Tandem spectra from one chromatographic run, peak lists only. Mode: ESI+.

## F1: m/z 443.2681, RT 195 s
{"data": [[323.226, 100], [443.266, 41], [383.250, 31], [309.211, 25], [341.239, 6], [324.227, 4]]}

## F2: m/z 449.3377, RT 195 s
{"data": [[449.341, 100], [59.063, 37], [367.283, 19], [389.257, 8], [307.246, 3], [315.221, 1], [405.266, 1], [104.993, 1]]}

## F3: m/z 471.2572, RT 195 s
{"data": [[471.256, 100], [413.268, 14], [436.383, 9], [454.394, 8], [418.386, 6], [435.371, 4], [454.238, 4], [390.375, 3], [436.407, 2], [429.321, 2]]}

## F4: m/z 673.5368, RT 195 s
{"data": [[329.241, 100], [673.534, 96], [613.509, 17], [367.281, 16], [389.267, 9], [631.510, 8], [613.544, 2]]}

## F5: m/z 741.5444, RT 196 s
{"data": [[681.512, 100], [414.271, 64], [523.359, 29], [397.291, 25], [184.068, 17], [413.283, 17], [413.243, 12], [681.453, 11], [705.402, 8], [659.272, 7]]}

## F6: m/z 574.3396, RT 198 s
{"data": [[279.158, 100], [149.023, 42], [205.085, 33], [557.457, 8], [515.312, 5], [296.188, 4], [539.444, 3]]}

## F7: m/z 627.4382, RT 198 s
{"data": [[627.440, 100], [59.063, 8], [301.140, 8], [567.246, 7], [413.272, 5], [349.274, 4], [567.377, 4], [505.177, 3], [567.185, 3], [237.113, 3]]}

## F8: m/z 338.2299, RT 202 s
{"data": [[59.063, 100], [60.084, 25], [60.065, 15], [149.026, 9], [212.140, 6], [279.099, 6], [60.058, 5], [280.105, 5], [278.178, 5], [101.058, 3]]}

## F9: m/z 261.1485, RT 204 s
{"data": [[98.975, 100], [160.008, 36], [261.145, 31], [140.001, 28], [159.052, 16], [99.977, 16], [202.110, 13], [200.035, 13], [158.991, 12], [200.056, 9]]}

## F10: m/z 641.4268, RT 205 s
{"data": [[219.173, 100], [624.413, 7], [363.258, 6], [301.144, 6], [624.386, 3], [581.328, 3], [203.142, 2], [59.065, 2]]}

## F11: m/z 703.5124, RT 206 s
{"data": [[703.508, 100], [301.135, 16], [425.319, 14], [694.985, 11], [643.427, 6], [301.150, 5], [695.011, 4], [643.227, 3], [425.219, 2], [701.229, 2]]}

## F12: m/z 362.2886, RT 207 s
{"data": [[327.285, 100], [345.301, 82], [345.263, 45], [253.252, 31], [309.239, 29], [327.258, 26], [321.219, 23], [277.215, 23], [302.136, 17], [295.238, 15]]}

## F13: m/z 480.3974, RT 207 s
{"data": [[480.396, 100], [88.113, 54], [89.116, 26], [463.392, 19], [167.992, 16], [90.115, 7], [463.325, 5], [338.185, 4], [463.354, 4], [444.377, 2]]}

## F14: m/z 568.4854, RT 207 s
{"data": [[533.454, 100], [551.461, 85], [568.491, 56], [515.443, 39], [497.440, 35], [487.457, 11], [479.440, 10], [415.353, 5], [265.219, 4], [133.088, 4]]}

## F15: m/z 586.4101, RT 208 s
{"data": [[569.386, 100], [586.416, 46], [119.086, 18], [551.464, 8], [569.434, 8], [289.251, 7], [435.304, 6], [439.327, 5], [135.082, 5], [391.292, 5]]}

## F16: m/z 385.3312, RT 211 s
{"data": [[385.334, 100], [368.362, 17], [59.062, 7], [367.333, 5], [303.145, 3], [88.112, 2], [350.348, 2], [324.966, 2], [324.331, 1], [301.137, 1]]}

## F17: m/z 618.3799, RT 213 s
{"data": [[618.383, 100], [88.113, 22], [455.343, 7], [441.326, 6], [609.922, 6], [600.500, 3], [477.357, 3], [601.385, 2], [359.182, 2], [559.201, 2]]}

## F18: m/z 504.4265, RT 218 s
{"data": [[428.365, 100], [504.432, 54], [446.369, 34], [469.363, 17], [391.281, 11], [327.281, 10], [446.391, 10], [165.093, 9], [59.063, 8], [149.025, 6]]}

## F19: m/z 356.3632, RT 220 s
{"data": [[59.062, 100], [339.329, 56], [298.307, 20], [249.184, 9], [321.321, 9], [339.286, 8], [339.253, 7], [338.346, 7], [149.023, 6], [88.112, 6]]}

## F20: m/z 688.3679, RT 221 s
{"data": [[688.371, 100], [671.345, 44], [551.282, 36], [393.291, 23], [392.286, 20], [391.285, 20], [431.232, 20], [279.160, 11], [149.022, 10], [549.274, 10]]}

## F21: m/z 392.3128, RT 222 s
{"data": [[149.023, 100], [150.026, 51], [167.033, 14], [280.162, 8], [168.036, 7], [279.159, 5], [71.086, 3], [113.132, 3], [262.151, 2], [57.072, 2]]}

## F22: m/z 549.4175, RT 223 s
{"data": [[549.415, 100], [540.903, 28], [489.254, 23], [317.106, 6], [532.290, 5], [133.085, 5], [89.058, 4], [177.113, 4], [414.767, 3], [507.254, 3]]}

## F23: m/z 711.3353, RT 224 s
{"data": [[711.343, 100], [59.063, 8], [413.260, 6], [433.363, 6], [321.238, 5], [651.377, 5], [667.176, 3], [651.033, 3], [648.950, 3], [595.300, 3]]}

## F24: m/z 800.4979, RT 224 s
{"data": [[800.503, 100], [392.285, 42], [391.281, 29], [393.292, 27], [149.023, 13], [280.158, 6], [279.157, 5], [167.032, 5], [738.130, 4], [740.164, 4]]}

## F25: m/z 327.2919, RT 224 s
{"data": [[98.984, 100], [251.047, 52], [250.998, 51], [309.262, 51], [215.025, 46], [174.990, 36], [59.059, 27], [233.029, 27], [152.063, 25], [239.229, 24]]}

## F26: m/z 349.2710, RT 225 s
{"data": [[349.271, 100], [332.005, 5], [296.912, 5], [71.063, 5], [286.901, 5], [314.276, 5], [331.955, 4], [314.935, 2], [149.021, 2], [286.853, 2]]}

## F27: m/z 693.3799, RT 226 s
{"data": [[693.383, 100], [415.271, 36], [414.267, 34], [413.265, 20], [301.140, 13], [302.143, 12], [303.145, 7], [59.063, 2], [633.302, 2], [347.247, 1]]}

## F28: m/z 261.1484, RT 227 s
{"data": [[98.976, 100], [99.982, 34], [160.037, 31], [140.003, 30], [159.031, 30], [141.005, 19], [158.996, 17], [201.066, 12], [200.021, 12], [244.125, 7]]}

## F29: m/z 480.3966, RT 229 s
{"data": [[480.395, 100], [88.113, 50], [89.116, 21], [167.992, 10], [462.253, 6], [463.399, 5], [445.364, 3], [462.402, 2], [463.368, 2], [90.122, 2]]}

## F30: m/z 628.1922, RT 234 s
{"data": [[371.102, 100], [355.071, 77], [628.197, 75], [445.122, 26], [223.064, 21], [281.052, 16], [267.000, 15], [341.020, 15], [429.090, 14], [593.161, 8]]}

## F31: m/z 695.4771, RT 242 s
{"data": [[580.539, 100], [695.481, 88], [219.174, 58], [678.449, 35], [242.114, 4], [622.390, 4], [460.281, 4]]}

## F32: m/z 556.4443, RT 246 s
{"data": [[556.443, 100], [539.435, 14], [371.227, 14], [521.455, 12], [88.117, 6], [521.377, 4], [269.106, 4], [225.111, 3], [89.060, 3], [521.409, 3]]}

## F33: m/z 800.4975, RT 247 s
{"data": [[800.497, 100], [392.285, 34], [393.296, 20], [391.287, 19], [149.022, 8], [410.308, 4], [167.034, 4], [150.025, 4], [410.282, 3], [59.062, 3]]}

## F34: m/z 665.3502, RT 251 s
{"data": [[665.348, 100], [237.167, 21], [133.062, 20], [119.083, 16], [429.196, 14], [441.197, 9], [411.179, 7], [279.122, 7], [235.149, 7], [531.269, 5]]}

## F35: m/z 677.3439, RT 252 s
{"data": [[677.351, 100], [617.182, 15], [59.062, 7], [579.530, 6], [617.434, 3], [616.186, 3], [617.301, 2], [617.223, 1], [617.404, 1], [399.287, 1]]}

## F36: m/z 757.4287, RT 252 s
{"data": [[757.433, 100], [697.399, 5], [59.063, 3], [653.366, 3], [184.074, 2], [713.245, 2], [367.177, 2], [367.231, 2], [605.455, 1], [367.255, 1]]}

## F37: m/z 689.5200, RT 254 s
{"data": [[689.523, 100], [184.072, 19], [629.412, 5], [671.511, 2], [392.290, 2], [504.313, 2], [281.167, 2], [393.298, 1], [394.290, 1], [124.997, 1]]}

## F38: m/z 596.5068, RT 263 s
{"data": [[596.509, 100], [579.490, 47], [561.492, 37], [543.475, 15], [525.464, 11], [515.476, 7], [578.474, 4], [505.423, 3], [515.499, 3], [279.234, 3]]}

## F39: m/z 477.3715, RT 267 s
{"data": [[477.372, 100], [59.062, 21], [436.307, 7], [417.158, 6], [460.282, 4], [86.073, 2], [435.173, 2], [361.098, 2], [149.022, 2], [416.985, 2]]}

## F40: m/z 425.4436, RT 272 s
{"data": [[88.113, 100], [425.446, 33], [239.146, 8], [407.398, 4], [59.064, 4], [88.076, 3], [102.132, 3], [267.229, 2], [408.345, 2], [393.327, 2]]}

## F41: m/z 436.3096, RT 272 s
{"data": [[419.168, 100], [376.289, 24], [419.317, 24], [149.023, 16], [391.282, 14], [363.096, 5], [377.128, 3], [374.271, 3], [231.004, 3], [71.088, 3]]}

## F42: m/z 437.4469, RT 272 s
{"data": [[377.128, 100], [420.170, 63], [420.322, 38], [437.453, 35], [261.045, 35], [377.294, 29], [88.114, 25], [419.390, 22], [149.025, 17], [392.293, 14]]}

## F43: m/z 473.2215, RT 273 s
{"data": [[417.160, 100], [473.222, 45], [361.098, 16], [147.020, 15], [305.034, 7], [165.031, 6], [229.003, 6], [210.992, 5], [147.117, 4], [117.009, 2]]}

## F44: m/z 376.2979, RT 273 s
{"data": [[376.294, 100], [341.301, 39], [359.312, 19], [315.994, 14], [359.324, 8], [359.205, 5], [267.257, 4], [267.270, 4], [95.081, 3], [359.291, 2]]}

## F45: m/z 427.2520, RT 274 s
{"data": [[427.253, 100], [179.000, 17], [247.063, 12], [410.404, 11], [164.983, 11], [263.070, 6], [409.365, 6], [194.993, 5], [383.172, 5], [88.111, 2]]}

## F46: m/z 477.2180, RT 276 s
{"data": [[417.160, 100], [335.178, 50], [361.097, 33], [279.114, 24], [271.205, 16], [223.050, 13], [305.034, 11], [215.143, 8], [477.220, 8], [243.176, 3]]}

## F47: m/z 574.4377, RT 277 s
{"data": [[279.160, 100], [149.022, 54], [205.085, 40], [574.441, 32], [539.435, 9], [557.334, 8], [102.126, 6], [521.456, 3]]}

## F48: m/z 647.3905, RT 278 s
{"data": [[647.392, 100], [643.286, 9], [184.071, 8], [629.322, 3], [184.079, 2], [587.334, 1], [629.352, 1]]}

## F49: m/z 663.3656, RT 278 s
{"data": [[663.371, 100], [622.314, 32], [621.310, 32], [509.185, 12], [565.280, 12], [510.196, 11], [184.073, 11], [185.081, 10], [495.289, 6], [495.242, 5]]}

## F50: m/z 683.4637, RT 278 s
{"data": [[623.318, 100], [683.460, 21], [567.252, 16], [622.312, 15], [511.193, 15], [510.187, 10], [566.252, 6], [621.307, 4], [455.125, 3], [336.181, 2]]}

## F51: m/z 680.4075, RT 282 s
{"data": [[621.311, 100], [59.063, 30], [509.186, 21], [565.249, 19], [622.315, 7], [453.124, 5], [335.178, 4], [678.194, 3], [279.115, 3], [60.065, 3]]}

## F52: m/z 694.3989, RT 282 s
{"data": [[694.401, 100], [579.534, 18], [74.098, 10], [621.308, 4], [622.317, 1], [692.180, 1]]}

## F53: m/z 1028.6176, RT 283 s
{"data": [[621.313, 100], [638.340, 40], [1028.614, 18], [565.244, 8], [509.185, 3], [391.287, 2]]}

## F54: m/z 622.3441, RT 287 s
{"data": [[510.190, 100], [566.253, 81], [509.186, 37], [454.127, 25], [336.181, 16], [223.052, 15], [453.125, 14], [279.115, 13], [565.250, 13], [335.178, 11]]}

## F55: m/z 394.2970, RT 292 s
{"data": [[394.299, 100], [150.025, 44], [149.021, 30], [151.029, 21], [152.030, 19], [169.039, 16], [377.324, 12], [282.164, 10], [168.043, 8], [280.166, 7]]}

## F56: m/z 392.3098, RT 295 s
{"data": [[149.023, 100], [150.026, 49], [167.033, 14], [280.162, 9], [168.037, 7], [279.159, 5], [71.087, 4], [262.152, 3], [113.132, 3], [57.072, 2]]}

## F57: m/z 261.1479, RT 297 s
{"data": [[98.977, 100], [99.978, 61], [159.029, 43], [201.064, 38], [98.969, 33], [139.997, 24], [160.029, 17], [201.021, 14], [140.006, 8]]}

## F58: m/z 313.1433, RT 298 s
{"data": [[149.024, 100], [91.055, 71], [205.085, 24], [239.072, 9], [65.040, 6], [281.256, 4], [222.113, 3], [229.166, 2], [119.085, 2]]}

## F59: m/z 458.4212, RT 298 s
{"data": [[458.422, 100], [325.313, 12], [174.148, 10], [156.137, 2], [440.411, 1], [98.096, 1], [116.109, 1]]}

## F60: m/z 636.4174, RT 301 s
{"data": [[619.298, 100], [636.424, 80], [563.228, 22], [88.114, 9], [507.165, 7], [257.190, 6], [225.030, 6], [601.494, 5], [281.090, 4], [239.149, 4]]}

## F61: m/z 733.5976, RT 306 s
{"data": [[675.544, 100], [184.073, 23], [733.597, 19]]}

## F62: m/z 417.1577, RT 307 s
{"data": [[417.159, 100], [357.246, 51], [335.183, 10], [348.248, 8], [361.108, 7], [386.772, 7], [147.116, 6], [361.091, 6], [223.049, 6], [162.941, 5]]}

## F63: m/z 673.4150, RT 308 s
{"data": [[184.071, 100], [637.412, 39], [283.140, 26], [395.312, 20], [655.549, 20], [59.062, 16], [283.110, 9]]}

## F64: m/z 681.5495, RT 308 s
{"data": [[681.551, 100], [622.478, 27], [498.485, 10], [621.314, 7], [565.258, 2], [509.190, 2], [468.471, 1], [664.445, 1], [335.181, 1], [492.479, 1]]}

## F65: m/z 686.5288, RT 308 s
{"data": [[675.549, 100], [391.284, 79], [686.529, 39], [279.159, 30], [184.072, 24], [149.023, 23], [638.444, 18], [638.469, 12], [514.453, 12], [205.085, 7]]}

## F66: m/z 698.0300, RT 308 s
{"data": [[638.453, 100], [514.459, 65], [639.457, 49], [515.462, 23], [698.027, 15], [146.981, 3]]}

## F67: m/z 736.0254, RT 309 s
{"data": [[677.560, 100], [736.030, 77], [706.006, 67], [697.525, 65], [676.469, 40], [677.531, 38], [676.555, 23], [184.072, 21], [698.515, 20], [515.473, 20]]}

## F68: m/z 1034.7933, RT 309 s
{"data": [[697.526, 100], [1034.797, 92], [638.446, 16], [514.459, 7], [643.306, 6], [698.537, 4], [644.281, 3]]}

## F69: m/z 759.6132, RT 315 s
{"data": [[701.560, 100], [184.073, 22], [759.609, 20]]}

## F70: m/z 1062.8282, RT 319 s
{"data": [[723.541, 100], [701.568, 88], [1062.834, 71], [184.073, 17], [664.477, 14], [724.561, 10], [1002.525, 9], [541.476, 6], [540.459, 6], [702.555, 6]]}

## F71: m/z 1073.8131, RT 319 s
{"data": [[723.544, 100], [1073.818, 70], [664.466, 14], [724.553, 7], [540.475, 5]]}

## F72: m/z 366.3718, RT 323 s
{"data": [[88.113, 100], [366.373, 18]]}

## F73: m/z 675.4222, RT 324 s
{"data": [[675.425, 100], [184.073, 18]]}

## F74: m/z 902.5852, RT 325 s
{"data": [[625.520, 100], [902.575, 32], [885.550, 19], [339.289, 4]]}

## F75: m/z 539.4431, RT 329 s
{"data": [[539.444, 100], [59.063, 33], [261.115, 32], [481.266, 15], [465.417, 7], [208.131, 4], [88.117, 4], [88.110, 3], [85.025, 1]]}

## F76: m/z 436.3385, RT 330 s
{"data": [[377.134, 100], [391.287, 96], [149.026, 94], [419.317, 35], [279.159, 29], [261.036, 28], [419.298, 26], [85.104, 18], [167.032, 15], [98.992, 11]]}

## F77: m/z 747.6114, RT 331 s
{"data": [[689.561, 100], [747.606, 77], [184.073, 31]]}

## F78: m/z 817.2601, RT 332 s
{"data": [[730.542, 100], [817.268, 94], [219.176, 25], [800.524, 17], [582.330, 14], [759.555, 14], [758.550, 14], [184.073, 12], [759.574, 8], [470.235, 7]]}

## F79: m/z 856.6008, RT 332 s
{"data": [[856.597, 100], [798.569, 33], [798.608, 6], [797.516, 4], [755.527, 4], [184.076, 4], [796.558, 3], [749.589, 3], [754.524, 2], [71.062, 2]]}

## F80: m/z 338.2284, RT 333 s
{"data": [[59.062, 100], [60.083, 15], [321.321, 14], [60.066, 11], [280.097, 9], [256.267, 8], [197.142, 4], [83.086, 4], [321.306, 3], [280.145, 3]]}

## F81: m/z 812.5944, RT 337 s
{"data": [[754.539, 100], [812.598, 42], [184.074, 16], [752.520, 5], [806.500, 3]]}

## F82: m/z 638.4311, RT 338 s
{"data": [[621.312, 100], [638.435, 41], [509.185, 19], [565.251, 14], [88.112, 7], [223.053, 5], [453.124, 5], [335.178, 4], [271.205, 2]]}

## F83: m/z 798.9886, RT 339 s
{"data": [[184.072, 100], [391.286, 93], [149.023, 32], [769.021, 29], [750.563, 6]]}

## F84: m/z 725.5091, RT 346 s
{"data": [[666.486, 100], [542.492, 54], [723.246, 2]]}

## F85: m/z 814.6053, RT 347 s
{"data": [[756.556, 100], [814.608, 26], [184.073, 11]]}

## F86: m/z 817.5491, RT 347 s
{"data": [[817.542, 100], [759.565, 73], [219.175, 15], [184.073, 7], [758.566, 7], [688.392, 3], [744.479, 3], [804.551, 3], [185.075, 3], [772.552, 2]]}

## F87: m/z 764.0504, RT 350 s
{"data": [[705.582, 100], [764.049, 56], [725.557, 42], [184.073, 20], [734.041, 17], [726.555, 14], [666.486, 12], [704.577, 10], [743.464, 7], [706.578, 7]]}

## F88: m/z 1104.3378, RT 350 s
{"data": [[703.577, 100], [1104.333, 95], [725.557, 92], [726.567, 22], [802.532, 13], [184.073, 11], [666.484, 11], [780.551, 9], [667.494, 6], [727.561, 4]]}

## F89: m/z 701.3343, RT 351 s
{"data": [[184.072, 100], [683.561, 6], [683.582, 3], [166.064, 3], [265.268, 3]]}

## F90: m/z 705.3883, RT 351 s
{"data": [[184.073, 100], [185.076, 51], [186.077, 25], [687.571, 9], [125.000, 4], [703.336, 4]]}

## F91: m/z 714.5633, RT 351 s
{"data": [[703.575, 100], [573.490, 32], [184.073, 29], [666.480, 28], [542.486, 10], [520.499, 3], [542.513, 3]]}

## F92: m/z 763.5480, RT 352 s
{"data": [[705.583, 100], [184.073, 17], [763.555, 16], [704.574, 13], [185.076, 5], [725.553, 4], [622.492, 3], [703.571, 3], [733.545, 2]]}

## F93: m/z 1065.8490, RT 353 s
{"data": [[703.579, 100], [725.557, 69], [1065.849, 56], [184.072, 12], [666.491, 7], [704.574, 7], [726.571, 2], [542.490, 2]]}

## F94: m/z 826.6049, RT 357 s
{"data": [[768.556, 100], [826.597, 91], [184.072, 16]]}

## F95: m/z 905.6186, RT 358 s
{"data": [[628.541, 100], [888.572, 24], [627.536, 19], [341.306, 3], [342.310, 3]]}

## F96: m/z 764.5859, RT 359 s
{"data": [[706.541, 100], [623.504, 68], [184.073, 31], [579.539, 8], [337.274, 5], [751.566, 4]]}

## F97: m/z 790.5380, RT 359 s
{"data": [[790.545, 100], [369.351, 27], [732.555, 23], [731.461, 13], [404.390, 10], [607.468, 9], [751.575, 7], [184.073, 5], [752.577, 5], [693.489, 1]]}

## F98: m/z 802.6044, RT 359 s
{"data": [[744.555, 100], [743.462, 20], [619.467, 17], [184.072, 13], [219.173, 4], [220.176, 2]]}

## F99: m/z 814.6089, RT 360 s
{"data": [[756.555, 100], [814.608, 32], [184.073, 11]]}

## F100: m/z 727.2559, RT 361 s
{"data": [[668.496, 100], [544.506, 43], [667.485, 8], [586.491, 7], [725.554, 4], [725.251, 3], [522.527, 3], [184.070, 3], [667.519, 2], [146.980, 2]]}

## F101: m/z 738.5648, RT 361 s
{"data": [[597.491, 100], [725.565, 77], [679.486, 28], [666.493, 24], [692.500, 18], [542.495, 13], [555.492, 11], [692.531, 11], [549.504, 10], [732.539, 8]]}

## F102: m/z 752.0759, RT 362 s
{"data": [[692.501, 100], [568.506, 77], [693.500, 57], [569.514, 34], [752.086, 5], [528.519, 3], [749.193, 3], [146.981, 2]]}

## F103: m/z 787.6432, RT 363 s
{"data": [[729.590, 100], [184.073, 20], [727.574, 4]]}

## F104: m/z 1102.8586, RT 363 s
{"data": [[1102.844, 100], [598.566, 11], [751.589, 6], [732.538, 4], [754.551, 2], [1099.308, 1], [1084.682, 1], [262.256, 1]]}

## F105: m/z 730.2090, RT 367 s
{"data": [[184.073, 100], [185.076, 10], [712.582, 3], [124.999, 2]]}

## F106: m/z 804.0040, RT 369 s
{"data": [[783.575, 100], [782.570, 79], [184.072, 68], [784.577, 45], [621.481, 37], [745.476, 33], [185.075, 9], [802.022, 5], [758.588, 5], [782.633, 4]]}

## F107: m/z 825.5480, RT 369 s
{"data": [[825.555, 100], [767.575, 20], [550.324, 12], [184.073, 11], [478.346, 5], [478.314, 3], [184.093, 1]]}

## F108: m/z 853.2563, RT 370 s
{"data": [[853.250, 100], [371.100, 40], [357.066, 37], [447.115, 34], [267.005, 33], [356.074, 32], [355.058, 32], [372.104, 28], [505.106, 27], [818.215, 25]]}

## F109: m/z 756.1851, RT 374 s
{"data": [[184.072, 100], [185.077, 5], [124.999, 3], [754.199, 2]]}

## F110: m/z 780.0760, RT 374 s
{"data": [[759.572, 100], [758.572, 64], [760.575, 46], [184.073, 39], [721.475, 23], [597.488, 17], [575.500, 5], [185.076, 5], [778.056, 3], [146.980, 2]]}

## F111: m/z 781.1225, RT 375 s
{"data": [[721.484, 100], [184.073, 95], [722.486, 85], [597.483, 76], [598.487, 64], [758.568, 30], [759.583, 26], [575.509, 24], [760.581, 24], [576.507, 16]]}

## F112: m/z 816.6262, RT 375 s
{"data": [[758.570, 100], [816.617, 24], [184.073, 12]]}

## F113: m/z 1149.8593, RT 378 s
{"data": [[758.571, 100], [759.576, 72], [782.564, 59], [1149.843, 43], [781.556, 42], [780.553, 26], [783.577, 25], [760.568, 16], [184.073, 12], [761.575, 3]]}

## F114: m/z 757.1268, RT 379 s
{"data": [[184.073, 100], [185.078, 7], [754.532, 3], [755.160, 2], [732.560, 2]]}

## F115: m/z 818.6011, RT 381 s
{"data": [[760.576, 100], [818.608, 90], [184.072, 16], [759.577, 14], [806.568, 5], [808.581, 4], [809.588, 4], [185.075, 3], [810.589, 2]]}

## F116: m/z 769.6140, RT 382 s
{"data": [[580.537, 100], [579.535, 14], [752.553, 10]]}

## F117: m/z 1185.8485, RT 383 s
{"data": [[1185.845, 100], [806.565, 42], [780.556, 39], [807.565, 19], [781.544, 17], [808.587, 13], [784.580, 10], [758.588, 8], [783.589, 6], [782.548, 5]]}

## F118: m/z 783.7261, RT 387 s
{"data": [[184.073, 100], [185.075, 14], [781.072, 3], [124.999, 3]]}

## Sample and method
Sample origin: Homo sapiens
Sample: material: plasma; clinical group: diabetic; method: reversed-phase LC-MS positive mode QTOF; neuropathy: absent
Title: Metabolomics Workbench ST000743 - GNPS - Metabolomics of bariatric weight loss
